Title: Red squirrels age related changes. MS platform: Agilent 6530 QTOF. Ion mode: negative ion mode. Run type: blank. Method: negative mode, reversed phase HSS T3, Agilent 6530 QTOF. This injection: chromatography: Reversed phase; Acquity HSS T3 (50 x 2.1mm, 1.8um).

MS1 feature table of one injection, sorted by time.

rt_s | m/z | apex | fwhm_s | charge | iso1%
409 | 187.007 | 1.6e3 | 11 | - | -
412 | 242.944 | 1.4e3 | 27 | - | -
413 | 729.390 | 3.0e3 | 5 | 1 | 39
418 | 174.055 | 3.1e3 | 11 | - | -
419 | 172.097 | 2.4e3 | 6 | - | -
424 | 207.013 | 6.3e3 | 6 | 1 | 15
425 | 242.946 | 1.5e3 | 7 | - | -
428 | 256.959 | 1.3e3 | 16 | - | -
431 | 243.134 | 2.3e3 | 5 | - | -
432 | 443.110 | 1.4e3 | 6 | 1 | 22
434 | 233.041 | 3.0e3 | 5 | - | -
434 | 207.015 | 2.4e3 | 6 | - | -
434 | 223.015 | 1.3e3 | 5 | - | -
435 | 211.061 | 3.1e3 | 6 | 1 | 13
436 | 232.995 | 5.4e3 | 7 | 1 | 13
440 | 172.098 | 4.2e3 | 6 | 1 | 15
441 | 164.928 | 1.8e3 | 43 | - | -
443 | 140.986 | 3.6e3 | 185 | - | -
443 | 217.018 | 8.3e3 | 6 | 1 | 12
447 | 749.361 | 1.7e3 | 4 | 2 | 76
449 | 242.995 | 3.3e3 | 10 | - | -
449 | 363.139 | 1.5e3 | 5 | - | -
450 | 256.967 | 7.0e3 | 5 | 1 | 10
451 | 280.993 | 2.4e3 | 5 | - | -
452 | 282.990 | 2.4e3 | 5 | - | -
453 | 195.066 | 2.2e3 | 5 | - | -
453 | 262.024 | 1.6e3 | 6 | - | -
453 | 413.122 | 5.0e3 | 5 | 1 | 26
453 | 403.092 | 2.6e3 | 5 | - | -
454 | 272.053 | 3.0e3 | 6 | - | -
457 | 184.098 | 1.5e3 | 4 | - | -
458 | 151.039 | 5.7e3 | 7 | 1 | 10
459 | 165.032 | 7.4e3 | 7 | - | -
459 | 174.956 | 6.2e3 | 183 | - | -
459 | 237.077 | 1.7e3 | 5 | - | -
460 | 222.991 | 1.4e3 | 6 | - | -
462 | 229.017 | 4.7e3 | 7 | - | -
465 | 242.996 | 1.5e3 | 5 | - | -
466 | 242.943 | 1.4e3 | 50 | - | -
468 | 144.045 | 3.5e3 | 6 | - | -
468 | 181.017 | 1.7e3 | 5 | - | -
471 | 583.273 | 4.7e3 | 5 | 1 | 29
471 | 206.081 | 3.4e3 | 5 | - | -
471 | 666.357 | 1.6e3 | 5 | - | -
471 | 209.047 | 1.3e3 | 6 | - | -
472 | 186.113 | 2.4e3 | 5 | - | -
472 | 180.973 | 2.2e3 | 178 | - | -
473 | 161.046 | 1.4e3 | 20 | - | -
474 | 242.944 | 1.3e3 | 24 | - | -
474 | 211.060 | 1.4e3 | 6 | - | -
477 | 383.192 | 1.5e3 | 6 | - | -
478 | 102.957 | 1.7e3 | 104 | - | -
480 | 164.928 | 1.8e3 | 62 | - | -
482 | 207.837 | 2.1e3 | 48 | - | -
484 | 196.025 | 4.9e3 | 7 | - | -
484 | 377.135 | 1.3e3 | 5 | - | -
485 | 277.156 | 7.7e3 | 5 | 1 | 18
485 | 345.151 | 2.1e3 | 6 | - | -
486 | 245.093 | 3.1e3 | 6 | - | -
486 | 167.035 | 1.5e3 | 9 | - | -
488 | 445.153 | 1.4e3 | 7 | 1 | 27
489 | 283.028 | 2.2e3 | 12 | - | -
489 | 205.839 | 2.1e3 | 46 | - | -
490 | 190.928 | 1.3e3 | 84 | - | -
494 | 178.977 | 2.4e3 | 168 | - | -
494 | 255.135 | 1.8e3 | 5 | - | -
494 | 256.955 | 1.7e3 | 8 | - | -
494 | 518.335 | 1.3e3 | 4 | - | -
496 | 372.110 | 1.6e3 | 6 | 1 | 35
497 | 372.113 | 1.9e3 | 7 | 1 | 29
498 | 134.865 | 1.9e3 | 96 | - | -
501 | 222.001 | 3.0e3 | 16 | - | -
501 | 245.046 | 2.4e3 | 7 | - | -
501 | 263.887 | 1.5e3 | 8 | - | -
502 | 245.049 | 2.6e3 | 5 | - | -
503 | 261.889 | 2.2e3 | 7 | - | -
503 | 196.981 | 1.7e3 | 15 | - | -
503 | 194.983 | 4.4e3 | 14 | - | -
503 | 226.921 | 1.5e3 | 10 | - | -
504 | 205.011 | 5.4e3 | 11 | 1 | 13
504 | 202.108 | 2.0e3 | 10 | - | -
504 | 443.128 | 1.5e3 | 5 | - | -
505 | 576.753 | 2.8e3 | 5 | 2 | 67
505 | 558.765 | 2.5e3 | 5 | 2 | 82
505 | 577.752 | 2.3e3 | 4 | 2 | 39
507 | 173.081 | 7.2e3 | 5 | - | -
509 | 229.016 | 2.4e3 | 10 | - | -
510 | 242.942 | 1.4e3 | 6 | - | -
511 | 257.819 | 1.9e3 | 9 | - | -
511 | 205.839 | 1.9e3 | 9 | - | -
512 | 255.822 | 1.8e3 | 9 | - | -
513 | 207.836 | 1.7e3 | 8 | - | -
513 | 171.066 | 1.6e3 | 8 | - | -
514 | 242.043 | 1.3e3 | 4 | - | -
514 | 174.056 | 6.6e3 | 5 | 1 | 20
514 | 130.067 | 2.3e3 | 4 | - | -
516 | 471.076 | 2.4e3 | 2 | - | -
516 | 405.091 | 3.9e3 | 11 | 1 | 18
516 | 773.217 | 1.2e3 | 9 | - | -
517 | 475.092 | 4.1e3 | 10 | 1 | 30
517 | 565.988 | 1.4e3 | 4 | 1 | 30
517 | 479.114 | 1.5e3 | 9 | - | -
517 | 791.200 | 1.3e3 | 6 | 1 | 49
518 | 509.971 | 4.5e3 | 7 | 1 | 24
518 | 775.226 | 3.4e3 | 7 | 1 | 47
518 | 508.975 | 3.3e3 | 7 | - | -
518 | 443.108 | 2.2e3 | 7 | 1 | 26
518 | 408.130 | 2.1e3 | 6 | 1 | 28
518 | 385.113 | 1.8e3 | 8 | - | -
518 | 283.134 | 2.8e3 | 6 | 1 | 20
518 | 435.165 | 1.8e3 | 8 | - | -
519 | 239.144 | 8.6e3 | 6 | 1 | 20
519 | 221.133 | 2.6e3 | 5 | 1 | 25
519 | 473.007 | 2.3e3 | 11 | - | -
519 | 729.231 | 1.9e3 | 5 | 1 | 41
519 | 755.246 | 1.5e3 | 6 | 1 | 44
519 | 391.140 | 4.7e3 | 6 | 1 | 29
519 | 143.086 | 4.6e3 | 5 | - | -
519 | 197.808 | 1.3e3 | 6 | - | -
520 | 779.248 | 1.5e3 | 7 | 1 | 50
520 | 818.140 | 8.4e3 | 7 | 1 | 42
520 | 506.980 | 3.5e3 | 6 | - | -
520 | 441.123 | 1.6e3 | 9 | 1 | 33
520 | 491.063 | 1.4e3 | 9 | - | -
520 | 832.218 | 1.2e3 | 5 | - | -
522 | 771.217 | 2.4e3 | 5 | 1 | 41
522 | 481.109 | 4.2e3 | 6 | 1 | 27
522 | 781.216 | 4.1e3 | 5 | - | -
522 | 465.067 | 1.2e3 | 6 | - | -
523 | 471.008 | 3.9e3 | 10 | - | -
523 | 471.074 | 2.7e3 | 5 | 1 | 25
523 | 543.082 | 1.4e3 | 6 | - | -
524 | 157.086 | 1.3e3 | 6 | - | -
524 | 294.055 | 7.0e3 | 4 | 1 | 18
525 | 427.218 | 1.4e3 | 5 | - | -
526 | 204.066 | 3.2e3 | 5 | - | -
530 | 257.819 | 2.4e3 | 17 | - | -
531 | 143.071 | 1.6e3 | 7 | - | -
531 | 185.081 | 1.4e3 | 5 | - | -
532 | 217.107 | 2.0e3 | 9 | - | -
534 | 236.092 | 4.0e3 | 6 | 1 | 21
534 | 255.822 | 2.5e3 | 18 | - | -
534 | 275.101 | 1.3e3 | 5 | - | -
536 | 325.095 | 1.3e3 | 8 | - | -
538 | 242.944 | 1.6e3 | 20 | - | -
539 | 313.037 | 3.5e3 | 7 | 1 | 16
539 | 303.007 | 1.9e3 | 8 | - | -
539 | 223.007 | 1.6e3 | 10 | - | -
543 | 429.159 | 3.7e3 | 9 | 1 | 31
543 | 477.107 | 2.4e3 | 5 | - | -
543 | 507.992 | 1.6e3 | 5 | - | -
544 | 405.109 | 7.6e3 | 5 | 1 | 16
544 | 717.290 | 7.3e3 | 3 | 1 | 48
544 | 483.125 | 3.1e3 | 5 | 1 | 26
544 | 473.023 | 2.7e3 | 4 | - | -
544 | 473.092 | 2.1e3 | 6 | - | -
544 | 475.021 | 1.6e3 | 4 | - | -
544 | 348.318 | 1.4e3 | 5 | - | -
544 | 509.990 | 1.4e3 | 5 | 1 | 32
544 | 775.248 | 1.3e3 | 4 | - | -
545 | 907.447 | 1.6e3 | 7 | 1 | 59
546 | 381.078 | 2.9e3 | 8 | 1 | 21
550 | 241.982 | 1.4e3 | 8 | - | -
553 | 371.108 | 2.2e3 | 5 | 1 | 30
555 | 259.027 | 1.4e3 | 7 | - | -
556 | 439.160 | 2.5e3 | 5 | - | -
558 | 255.822 | 3.0e3 | 61 | - | -
558 | 741.379 | 7.5e3 | 5 | 1 | 38
558 | 777.826 | 6.3e3 | 5 | 2 | 76
558 | 788.817 | 1.7e3 | 5 | 2 | 84
562 | 242.947 | 1.4e3 | 4 | - | -
562 | 495.224 | 1.9e3 | 5 | - | -
563 | 213.022 | 7.4e3 | 16 | 1 | 10
563 | 381.077 | 1.8e3 | 8 | - | -
563 | 242.952 | 1.3e3 | 4 | - | -
564 | 710.389 | 3.7e3 | 4 | 2 | 77
567 | 242.946 | 1.5e3 | 15 | - | -
568 | 459.151 | 1.3e3 | 5 | - | -
569 | 959.496 | 3.8e3 | 4 | 1 | 55
569 | 471.244 | 1.3e3 | 4 | 1 | 41
570 | 197.081 | 7.0e3 | 5 | 1 | 11
572 | 295.028 | 8.7e3 | 8 | 1 | 16
574 | 205.839 | 2.5e3 | 60 | - | -
574 | 345.134 | 2.0e3 | 6 | - | -
575 | 265.084 | 1.3e3 | 12 | - | -
576 | 132.868 | 1.8e3 | 566 | - | -
577 | 731.318 | 7.9e3 | 4 | 2 | 75
577 | 742.307 | 1.9e3 | 4 | 2 | 78
578 | 130.066 | 2.1e3 | 5 | - | -
578 | 174.054 | 1.5e3 | 6 | - | -
579 | 347.149 | 1.3e3 | 5 | - | -
580 | 243.033 | 6.1e3 | 14 | - | -
582 | 918.447 | 1.5e3 | 6 | 1 | 65
583 | 257.819 | 2.5e3 | 61 | - | -
584 | 381.077 | 5.1e3 | 8 | 1 | 23
584 | 245.045 | 1.3e3 | 8 | - | -
585 | 189.113 | 1.9e3 | 5 | - | -
586 | 871.863 | 4.6e3 | 5 | 2 | 98
587 | 155.071 | 2.1e3 | 9 | - | -
588 | 207.836 | 2.6e3 | 60 | - | -
